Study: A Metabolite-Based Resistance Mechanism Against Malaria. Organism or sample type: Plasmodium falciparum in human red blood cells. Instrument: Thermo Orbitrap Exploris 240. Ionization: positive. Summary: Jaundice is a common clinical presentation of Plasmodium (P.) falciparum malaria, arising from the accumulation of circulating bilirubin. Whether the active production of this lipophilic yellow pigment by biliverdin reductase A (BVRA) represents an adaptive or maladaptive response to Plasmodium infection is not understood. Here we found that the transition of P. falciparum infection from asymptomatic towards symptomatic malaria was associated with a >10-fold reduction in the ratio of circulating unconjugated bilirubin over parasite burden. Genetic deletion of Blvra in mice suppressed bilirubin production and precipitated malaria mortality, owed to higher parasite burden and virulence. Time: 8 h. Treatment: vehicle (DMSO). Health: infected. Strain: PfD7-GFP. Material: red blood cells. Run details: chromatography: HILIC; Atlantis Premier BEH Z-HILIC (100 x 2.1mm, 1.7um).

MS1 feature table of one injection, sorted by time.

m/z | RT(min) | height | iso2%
185.128 | 7.03 | 7.5e4 | -
106.086 | 7.03 | 6.7e4 | -
116.067 | 7.04 | 2.1e5 | -
241.148 | 7.04 | 7.2e4 | -
175.144 | 7.06 | 2.9e5 | -
83.060 | 7.06 | 1.9e5 | -
294.154 | 7.06 | 7.8e4 | -
74.078 | 7.07 | 2.6e5 | -
260.993 | 7.07 | 1.1e5 | -
385.342 | 7.09 | 2.0e5 | -
64.016 | 7.10 | 1.6e5 | -
203.223 | 7.10 | 1.6e5 | -
200.128 | 7.10 | 1.3e5 | -
585.318 | 7.10 | 9.9e4 | -
146.081 | 7.10 | 9.2e4 | -
284.206 | 7.10 | 8.6e4 | -
132.102 | 7.12 | 5.9e5 | -
146.165 | 7.12 | 1.8e5 | -
117.067 | 7.12 | 1.6e5 | -
237.087 | 7.12 | 1.5e5 | -
158.092 | 7.12 | 1.3e5 | -
160.034 | 7.12 | 1.2e5 | -
731.238 | 7.12 | 1.2e5 | -
176.008 | 7.12 | 8.8e4 | -
208.063 | 7.12 | 6.5e4 | -
74.078 | 7.13 | 3.8e5 | -
120.084 | 7.13 | 3.0e5 | -
283.132 | 7.15 | 8.8e4 | -
170.970 | 7.16 | 1.8e5 | -
186.943 | 7.16 | 9.8e4 | -
278.116 | 7.16 | 7.3e4 | -
601.318 | 7.18 | 9.0e4 | -
189.123 | 7.21 | 1.4e5 | -
79.021 | 7.23 | 1.4e5 | -
171.149 | 7.24 | 2.0e5 | -
83.060 | 7.24 | 1.7e5 | -
139.123 | 7.26 | 2.1e5 | -
146.117 | 7.29 | 4.2e5 | -
240.180 | 7.29 | 8.4e4 | -
117.138 | 7.29 | 6.9e4 | -
194.117 | 7.30 | 3.9e5 | -
184.985 | 7.30 | 3.2e5 | -
84.911 | 7.30 | 2.4e5 | -
100.112 | 7.30 | 1.2e5 | -
184.180 | 7.30 | 1.2e5 | -
143.154 | 7.30 | 8.4e4 | -
470.811 | 7.32 | 3.4e5 | -
88.075 | 7.32 | 2.3e5 | -
511.837 | 7.32 | 1.8e5 | -
492.815 | 7.32 | 1.5e5 | -
535.837 | 7.32 | 1.4e5 | -
303.883 | 7.32 | 1.4e5 | -
287.269 | 7.32 | 1.3e5 | -
512.821 | 7.32 | 1.2e5 | -
488.821 | 7.32 | 9.3e4 | -
487.837 | 7.32 | 8.9e4 | -
393.338 | 7.32 | 6.9e4 | -
144.102 | 7.34 | 4.2e5 | -
86.908 | 7.34 | 2.7e5 | -
182.165 | 7.34 | 9.9e4 | -
375.321 | 7.34 | 8.2e4 | -
115.123 | 7.35 | 2.9e5 | -
130.159 | 7.37 | 2.5e5 | -
184.094 | 7.37 | 7.7e4 | -
255.097 | 7.38 | 3.8e5 | -
86.908 | 7.40 | 5.0e5 | -
215.139 | 7.40 | 2.4e5 | -
83.060 | 7.40 | 1.8e5 | -
219.097 | 7.40 | 1.8e5 | -
64.016 | 7.41 | 1.9e5 | -
114.091 | 7.41 | 8.8e4 | -
303.883 | 7.41 | 7.0e4 | -
393.338 | 7.41 | 6.6e4 | -
305.148 | 7.44 | 1.5e5 | -
122.924 | 7.46 | 2.8e5 | -
79.989 | 7.46 | 1.2e5 | -
258.899 | 7.46 | 6.9e4 | -
203.223 | 7.47 | 5.2e5 | -
194.117 | 7.47 | 3.2e5 | -
146.165 | 7.47 | 3.1e5 | -
494.811 | 7.47 | 2.6e5 | -
232.810 | 7.47 | 1.7e5 | -
194.854 | 7.47 | 1.2e5 | -
368.219 | 7.47 | 1.0e5 | -
316.771 | 7.47 | 9.1e4 | -
470.811 | 7.47 | 9.0e4 | -
124.922 | 7.49 | 2.0e5 | -
230.151 | 7.49 | 1.4e5 | -
156.042 | 7.49 | 1.0e5 | -
189.052 | 7.49 | 9.3e4 | -
400.733 | 7.49 | 7.0e4 | -
102.091 | 7.49 | 6.6e4 | -
233.078 | 7.51 | 3.0e5 | -
188.101 | 7.51 | 2.2e5 | -
140.995 | 7.51 | 7.9e4 | -
528.754 | 7.51 | 7.7e4 | -
116.070 | 7.52 | 4.1e5 | -
277.104 | 7.52 | 3.4e5 | 8
75.100 | 7.52 | 1.7e5 | -
321.130 | 7.52 | 1.2e5 | -
279.110 | 7.54 | 5.9e5 | 8
165.054 | 7.54 | 1.3e5 | -
202.143 | 7.54 | 1.0e5 | -
81.988 | 7.54 | 8.6e4 | -
190.143 | 7.54 | 7.6e4 | -
188.101 | 7.55 | 3.4e5 | -
425.915 | 7.55 | 1.1e5 | -
257.992 | 7.57 | 4.7e5 | 15
264.013 | 7.57 | 1.2e5 | -
123.928 | 7.58 | 1.3e5 | -
122.921 | 7.60 | 1.3e5 | -
60.304 | 7.60 | 1.1e5 | -
530.281 | 7.61 | 3.0e5 | -
222.940 | 7.61 | 2.0e5 | -
568.237 | 7.61 | 1.4e5 | -
260.896 | 7.61 | 1.3e5 | -
344.857 | 7.61 | 8.9e4 | -
232.810 | 7.61 | 8.8e4 | -
194.855 | 7.61 | 6.5e4 | -
276.871 | 7.63 | 9.2e4 | -
300.084 | 7.64 | 1.7e5 | -
112.895 | 7.64 | 1.4e5 | -
341.954 | 7.64 | 8.8e4 | -
122.920 | 7.64 | 7.7e4 | -
338.040 | 7.64 | 6.7e4 | -
509.876 | 7.66 | 6.7e4 | -
192.123 | 7.68 | 5.2e5 | -
290.836 | 7.68 | 2.2e5 | -
230.078 | 7.68 | 1.8e5 | -
292.834 | 7.68 | 7.1e4 | -
126.920 | 7.69 | 1.4e5 | -
280.818 | 7.69 | 1.3e5 | -
294.849 | 7.69 | 1.1e5 | -
144.102 | 7.69 | 8.8e4 | -
166.950 | 7.69 | 8.4e4 | -
878.575 | 7.71 | 4.2e5 | 87
86.060 | 7.71 | 2.7e5 | -
261.144 | 7.71 | 2.6e5 | -
232.810 | 7.71 | 1.4e5 | -
882.571 | 7.71 | 1.3e5 | -
194.854 | 7.71 | 1.2e5 | -
397.813 | 7.71 | 1.1e5 | -
182.057 | 7.71 | 9.1e4 | -
481.774 | 7.71 | 8.8e4 | -
753.632 | 7.71 | 8.1e4 | -
316.771 | 7.71 | 7.4e4 | -
337.056 | 7.71 | 6.9e4 | -
462.765 | 7.72 | 6.0e5 | 11
630.687 | 7.72 | 4.3e5 | 14
378.804 | 7.72 | 3.0e5 | -
714.649 | 7.72 | 3.0e5 | 16
87.044 | 7.72 | 2.9e5 | -
60.304 | 7.72 | 2.6e5 | -
210.882 | 7.72 | 2.5e5 | -
798.610 | 7.72 | 2.1e5 | 23
60.526 | 7.72 | 1.1e5 | -
740.347 | 7.72 | 1.1e5 | -
69.633 | 7.72 | 9.8e4 | -
797.613 | 7.72 | 9.7e4 | -
385.342 | 7.72 | 9.2e4 | -
270.855 | 7.72 | 8.0e4 | -
333.274 | 7.72 | 7.8e4 | -
72.712 | 7.72 | 7.5e4 | -
122.921 | 7.74 | 2.2e5 | -
837.593 | 7.74 | 2.0e5 | 40
206.879 | 7.74 | 1.1e5 | -
243.243 | 7.74 | 1.0e5 | -
292.835 | 7.74 | 7.8e4 | -
282.815 | 7.74 | 7.7e4 | -
836.594 | 7.75 | 1.2e5 | -
290.833 | 7.75 | 1.1e5 | -
122.928 | 7.77 | 1.2e5 | -
526.756 | 7.82 | 2.0e5 | -
610.717 | 7.82 | 1.2e5 | -
190.912 | 7.82 | 9.2e4 | -
694.678 | 7.82 | 8.0e4 | -
274.873 | 7.83 | 4.0e5 | -
442.795 | 7.83 | 2.1e5 | -
358.834 | 7.83 | 1.9e5 | 34
156.042 | 7.83 | 8.9e4 | -
444.793 | 7.83 | 7.3e4 | -
214.084 | 7.83 | 7.0e4 | -
316.771 | 7.85 | 1.1e5 | -
400.733 | 7.85 | 9.2e4 | -
116.070 | 7.86 | 3.4e5 | -
232.810 | 7.86 | 1.7e5 | -
194.854 | 7.86 | 1.2e5 | -
194.117 | 7.88 | 3.8e5 | -
233.078 | 7.88 | 3.0e5 | -
195.122 | 7.88 | 1.3e5 | -
200.068 | 7.89 | 1.8e5 | 8
182.057 | 7.89 | 8.7e4 | -
146.165 | 7.91 | 5.6e5 | -
368.219 | 7.91 | 1.3e5 | -
256.081 | 7.91 | 6.7e4 | -
118.086 | 7.93 | 4.8e5 | -
114.066 | 7.93 | 2.4e5 | -
189.052 | 7.93 | 1.0e5 | -
245.222 | 7.93 | 9.7e4 | -
144.102 | 7.94 | 4.7e5 | -
